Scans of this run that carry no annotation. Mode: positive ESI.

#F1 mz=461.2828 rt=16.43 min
ms2 <- data.frame(Mz = c(452.7997, 444.4001, 443.2833, 426.3060, 425.3930, 417.1265, 405.3331, 403.2816, 401.2279, 387.2898, 377.2253, 370.8851, 348.3648, 347.3274, 341.3109, 339.2438, 321.3263, 307.1989, 303.2573, 289.0824, 255.2569, 141.1525),
  ab = c(11, 22, 100, 9, 14, 8, 17, 11, 18, 16, 14, 7, 14, 10, 9, 21, 14, 11, 13, 10, 9, 8))

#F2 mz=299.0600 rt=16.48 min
ms2 <- data.frame(Mz = c(283.1248, 282.2584, 281.2398, 280.1820, 270.3123, 264.2165, 263.2248, 257.2691, 255.0755, 253.2679, 243.1188, 240.2447, 239.1569, 225.2689, 213.1397, 211.2036, 199.0785, 183.1453, 171.0769, 159.1510, 149.0766, 135.1179),
  ab = c(91, 40, 100, 14, 37, 11, 21, 19, 8, 15, 9, 9, 11, 8, 7, 9, 19, 9, 6, 9, 7, 21))

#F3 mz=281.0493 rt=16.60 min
ms2 <- data.frame(Mz = c(264.2912, 263.2363, 246.2093, 245.2218, 239.2505, 235.1948, 223.1830, 221.1065, 193.1746, 189.2292, 169.2040, 163.0942, 151.0790, 149.1182, 139.0978, 137.1266, 135.0144, 123.1049, 121.0877, 111.0802, 108.9064, 95.0946),
  ab = c(22, 100, 7, 31, 4, 13, 7, 4, 2, 2, 7, 3, 3, 4, 2, 3, 2, 4, 2, 2, 4, 3))

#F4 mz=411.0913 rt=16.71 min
ms2 <- data.frame(Mz = c(402.9310, 396.3881, 394.4573, 393.3564, 392.3543, 379.4460, 375.3154, 374.4562, 369.3206, 367.0225, 365.3722, 364.7196, 355.2941, 354.2688, 353.2662, 351.3311, 339.2490, 289.1685, 257.2748, 253.2234, 217.0679, 149.1621),
  ab = c(34, 9, 28, 100, 69, 8, 16, 7, 10, 7, 10, 8, 22, 71, 11, 27, 7, 12, 13, 8, 33, 11))

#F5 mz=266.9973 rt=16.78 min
ms2 <- data.frame(Mz = c(249.1807, 248.2443, 237.9198, 231.2101, 227.9250, 224.9781, 223.9776, 209.1899, 169.0855, 137.1320, 123.1162, 123.0803, 121.1008, 109.1006, 98.9835, 97.1009, 95.0848),
  ab = c(2, 2, 7, 2, 9, 100, 29, 3, 9, 2, 4, 4, 4, 5, 4, 3, 4))

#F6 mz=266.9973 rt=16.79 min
ms2 <- data.frame(Mz = c(250.2425, 249.2862, 248.2252, 231.2657, 225.1754, 223.2448, 211.0628, 209.2448, 207.2054, 193.1004, 189.2107, 185.1916, 169.0625, 167.2106, 151.0483, 139.1565, 137.1152, 123.0720, 113.0759, 111.1045, 109.0690, 99.0860),
  ab = c(6, 100, 22, 25, 7, 7, 13, 10, 11, 7, 5, 6, 20, 5, 8, 10, 9, 13, 5, 9, 19, 5))

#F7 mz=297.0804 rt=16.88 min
ms2 <- data.frame(Mz = c(281.0071, 280.2510, 279.2075, 269.2881, 261.1658, 255.1681, 251.1422, 237.2085, 223.1591, 219.1272, 209.2441, 205.1379, 191.2114, 181.0645, 179.0000, 177.1163, 151.0762, 141.0616, 137.0584, 135.0614, 123.0443, 109.1168),
  ab = c(100, 17, 79, 4, 17, 5, 6, 4, 4, 23, 3, 3, 4, 3, 7, 6, 11, 3, 6, 3, 4, 4))

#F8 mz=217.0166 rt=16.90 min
ms2 <- data.frame(Mz = c(199.9405, 199.1239, 198.1574, 189.2328, 175.9888, 175.1699, 173.0707, 161.1598, 159.0803, 157.9713, 157.0191, 155.1280, 149.0364, 147.1758, 134.9532, 130.0137, 129.0460, 123.0948, 118.8837, 115.0296, 111.0347, 97.1232),
  ab = c(3, 79, 2, 17, 37, 39, 85, 19, 9, 21, 100, 66, 3, 5, 3, 3, 9, 3, 3, 8, 10, 4))

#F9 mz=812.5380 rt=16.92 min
ms2 <- data.frame(Mz = c(795.7250, 794.7256, 727.4336, 726.6619, 725.5706, 715.6703, 714.7612, 627.6634, 606.6657, 605.6766, 207.9812),
  ab = c(3, 2, 3, 3, 17, 2, 5, 100, 4, 16, 22))

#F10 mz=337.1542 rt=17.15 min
ms2 <- data.frame(Mz = c(320.1782, 319.2825, 301.1440, 295.1839, 293.2101, 291.2849, 281.1967, 279.1952, 277.2364, 263.2212, 259.1432, 253.1695, 223.1012, 221.1742, 214.9268, 209.1085, 203.1959, 193.1418, 191.1509, 136.9790, 123.0657, 109.0384),
  ab = c(9, 100, 8, 9, 6, 8, 9, 11, 16, 10, 4, 5, 5, 10, 5, 7, 4, 4, 6, 5, 4, 5))

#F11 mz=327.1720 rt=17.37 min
ms2 <- data.frame(Mz = c(310.3011, 309.1928, 285.2380, 284.2767, 283.0783, 281.2516, 271.2644, 267.0913, 253.1310, 251.0532, 249.1572, 239.1747, 231.1990, 225.1517, 223.1259, 207.0435, 205.0835, 185.0475, 177.1485, 174.9028, 133.0649, 104.9311),
  ab = c(8, 60, 11, 14, 4, 3, 8, 13, 7, 47, 9, 3, 4, 5, 7, 100, 10, 3, 4, 6, 5, 8))

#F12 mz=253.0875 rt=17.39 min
ms2 <- data.frame(Mz = c(236.2624, 235.1664, 225.1456, 217.1082, 210.9847, 207.1519, 197.0262, 195.9455, 194.9527, 192.9890, 179.1241, 177.0545, 165.1226, 151.0248, 141.0192, 137.1250, 123.0810, 109.0792, 97.1291, 95.0916, 81.0327, 58.9771),
  ab = c(5, 100, 4, 10, 22, 22, 4, 8, 18, 18, 4, 4, 8, 11, 6, 8, 7, 9, 7, 6, 5, 8))

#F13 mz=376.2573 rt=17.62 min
ms2 <- data.frame(Mz = c(359.2639, 358.2975, 346.2643, 344.2285, 341.2542, 336.0905, 330.3107, 320.2657, 315.9959, 303.2281, 302.1591, 299.2561, 294.1840, 293.2602, 292.0660, 290.8984, 274.2393, 264.2169, 255.2135, 222.1903, 209.0865, 183.1096),
  ab = c(67, 100, 6, 9, 14, 7, 10, 10, 12, 6, 35, 6, 13, 63, 17, 22, 12, 7, 6, 8, 9, 10))

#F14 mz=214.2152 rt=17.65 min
ms2 <- data.frame(Mz = c(214.2157, 208.0947, 201.0192, 191.0237, 156.1386, 155.2027, 150.1957, 141.0002, 135.1399, 123.0793, 118.9258, 117.0469, 114.0905, 103.0413),
  ab = c(100, 1, 4, 3, 1, 1, 1, 2, 1, 1, 1, 1, 1, 1))

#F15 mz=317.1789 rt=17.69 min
ms2 <- data.frame(Mz = c(299.2050, 289.1895, 275.2319, 271.2319, 261.1680, 257.1171, 247.1710, 243.1841, 233.0633, 219.0802, 205.1212, 195.1625, 191.0451, 188.9526, 179.1356, 163.0720, 149.0280, 139.0082, 135.0445, 123.0462, 117.9828, 117.0565),
  ab = c(100, 30, 16, 28, 27, 24, 8, 16, 16, 9, 18, 16, 21, 10, 12, 9, 14, 9, 10, 11, 38, 34))

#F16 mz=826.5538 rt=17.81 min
ms2 <- data.frame(Mz = c(808.8915, 741.4010, 728.6214, 725.5567, 641.7313, 627.5944, 341.3950, 221.9714),
  ab = c(3, 2, 3, 17, 3, 100, 3, 10))

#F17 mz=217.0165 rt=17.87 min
ms2 <- data.frame(Mz = c(199.0371, 189.1452, 176.0007, 175.1551, 173.9819, 173.0775, 171.1921, 161.1617, 158.0316, 157.0545, 155.0476, 149.0190, 147.1593, 143.0241, 135.0737, 128.9915, 119.0984, 95.0976),
  ab = c(36, 6, 22, 10, 3, 56, 5, 12, 19, 100, 66, 2, 6, 4, 2, 2, 4, 2))

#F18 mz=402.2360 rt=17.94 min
ms2 <- data.frame(Mz = c(402.2408, 393.9778, 393.0983, 386.3094, 385.3186, 384.4751, 383.6797, 367.3260, 366.2820, 361.8729, 358.0595, 347.1292, 343.3073, 342.2942, 330.3483, 318.1350, 317.1058, 307.2244, 304.1239, 283.2443, 253.1637, 239.1149),
  ab = c(100, 3, 2, 1, 6, 11, 6, 5, 2, 1, 1, 2, 2, 5, 1, 13, 3, 2, 2, 7, 1, 1))

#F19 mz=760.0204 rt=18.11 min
ms2 <- data.frame(Mz = c(751.2713, 743.7153, 742.5645, 741.6317, 722.3302, 716.0850, 700.9431, 675.2229, 661.5555, 657.5937, 647.6834, 633.7061, 619.4312, 605.7065, 561.3402, 518.3682, 505.2153, 431.2193, 428.9734, 417.3146, 281.2368, 184.0331),
  ab = c(4, 23, 11, 9, 4, 5, 4, 4, 6, 4, 7, 3, 5, 10, 5, 6, 8, 4, 4, 5, 10, 100))

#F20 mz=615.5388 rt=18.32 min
ms2 <- data.frame(Mz = c(598.5970, 597.3946, 557.6625, 504.4886, 503.5268, 502.5832, 477.4508, 476.4940, 475.5286, 461.5482, 460.5348, 390.4617, 364.3357, 140.0150),
  ab = c(9, 4, 5, 27, 100, 10, 8, 37, 4, 2, 5, 3, 5, 4))

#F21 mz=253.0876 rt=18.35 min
ms2 <- data.frame(Mz = c(236.2460, 235.2185, 217.1776, 211.0620, 207.2265, 196.2534, 195.0590, 193.0219, 175.0957, 169.0763, 165.1729, 151.1238, 138.0631, 137.1162, 127.0761, 125.0424, 123.0011, 111.0285, 109.0486, 97.0767, 95.0515, 83.0898),
  ab = c(17, 100, 15, 38, 22, 9, 34, 30, 5, 6, 10, 13, 7, 13, 6, 9, 15, 10, 11, 10, 8, 6))

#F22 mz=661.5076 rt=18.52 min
ms2 <- data.frame(Mz = c(643.4754, 631.4913, 629.6722, 614.6622, 603.5048, 587.5547, 586.5887, 575.5588, 556.5167, 549.4671, 548.4401, 523.3544, 522.4422, 518.5056, 514.5775, 508.4324, 492.4953, 474.4757, 472.5021, 435.4890, 433.2290, 362.3026),
  ab = c(18, 10, 19, 11, 23, 11, 13, 13, 13, 100, 12, 10, 67, 13, 11, 44, 21, 39, 10, 12, 10, 9))

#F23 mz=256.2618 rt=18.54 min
ms2 <- data.frame(Mz = c(240.1596, 239.1981, 238.2338, 228.2093, 221.2419, 220.1808, 215.1460, 214.1811, 210.0379, 202.2317, 201.1475, 198.1923, 196.1535, 195.0547, 187.0889, 173.0000, 152.0380, 143.1103, 138.0909, 137.1197, 130.1218, 111.0853),
  ab = c(7, 43, 100, 6, 5, 10, 6, 17, 14, 9, 5, 8, 25, 10, 10, 4, 4, 6, 8, 10, 7, 4))

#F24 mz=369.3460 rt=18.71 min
ms2 <- data.frame(Mz = c(351.3067, 351.2295, 327.0768, 308.2641, 206.9783, 186.8824, 149.0593, 143.0557, 128.9530, 107.9664, 107.0895, 106.0857),
  ab = c(8, 7, 41, 17, 9, 5, 7, 6, 8, 6, 14, 100))

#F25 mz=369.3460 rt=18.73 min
ms2 <- data.frame(Mz = c(352.4085, 351.3083, 341.3475, 333.3376, 328.1275, 327.1884, 323.2782, 313.3008, 309.2896, 308.2955, 295.2182, 287.0215, 283.3075, 281.1183, 249.2148, 243.1928, 237.1430, 235.2043, 197.2122, 183.2043, 107.0334, 106.1217),
  ab = c(20, 100, 8, 6, 9, 36, 8, 14, 42, 15, 9, 11, 7, 12, 8, 7, 11, 7, 7, 8, 11, 24))

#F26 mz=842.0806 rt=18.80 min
ms2 <- data.frame(Mz = c(824.9233, 823.3929, 819.3701, 798.3168, 791.8621, 782.7373, 766.0981, 760.3516, 756.4117, 755.6593, 754.7800, 743.7964, 741.7798, 739.2453, 657.7391, 656.7135, 643.6657, 634.6958, 518.4376, 486.0029, 468.0414, 339.9737),
  ab = c(40, 4, 3, 3, 4, 3, 3, 3, 3, 5, 4, 3, 5, 4, 13, 9, 4, 4, 9, 9, 100, 43))

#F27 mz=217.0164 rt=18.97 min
ms2 <- data.frame(Mz = c(199.0781, 198.1957, 189.1336, 180.0933, 176.0110, 175.2241, 174.1064, 173.1565, 161.1370, 160.0210, 158.1066, 157.0428, 155.0226, 133.0184, 130.0906, 126.1354, 125.0175, 115.0456, 110.9839, 105.9555, 95.0354, 85.0322),
  ab = c(99, 4, 6, 4, 23, 29, 5, 92, 27, 6, 15, 100, 83, 4, 4, 4, 5, 6, 8, 4, 6, 5))

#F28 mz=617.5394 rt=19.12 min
ms2 <- data.frame(Mz = c(602.6060, 601.6104, 600.4412, 599.5473, 505.4858, 504.4796, 503.4776, 502.5060, 478.4649, 477.4643, 476.3879, 462.4961, 461.4936, 365.3517, 364.3245, 225.9213, 141.1117, 140.0253),
  ab = c(4, 3, 5, 2, 52, 100, 50, 8, 15, 28, 14, 10, 7, 2, 2, 3, 2, 2))

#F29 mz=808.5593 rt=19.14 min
ms2 <- data.frame(Mz = c(791.4983, 790.4111, 789.3883, 773.5720, 764.1346, 750.5901, 749.5120, 748.3768, 723.4741, 711.8007, 706.3676, 705.2217, 688.6203, 685.3597, 627.4208, 623.7161, 608.6542, 546.3283, 518.4201, 386.7341, 306.2527, 184.1128),
  ab = c(58, 47, 31, 49, 62, 100, 93, 44, 52, 24, 25, 82, 20, 30, 23, 63, 31, 23, 35, 32, 25, 23))

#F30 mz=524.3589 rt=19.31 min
ms2 <- data.frame(Mz = c(507.5293, 506.4053, 504.7297, 496.3799, 495.0740, 488.5954, 481.2207, 468.4322, 464.4046, 463.3337, 440.3432, 437.4947, 339.3464, 186.0238, 184.9969, 184.0479),
  ab = c(11, 92, 3, 5, 2, 3, 3, 3, 9, 9, 8, 8, 7, 19, 31, 100))

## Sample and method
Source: Homo sapiens
Mass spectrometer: LTQ Orbitrap Velos
Sample: time: 0 hours; material: Calu-3 2B4 cells; method: lipidomics, positive mode; treatment: MERS-CoV delta35 mutant infection
Project: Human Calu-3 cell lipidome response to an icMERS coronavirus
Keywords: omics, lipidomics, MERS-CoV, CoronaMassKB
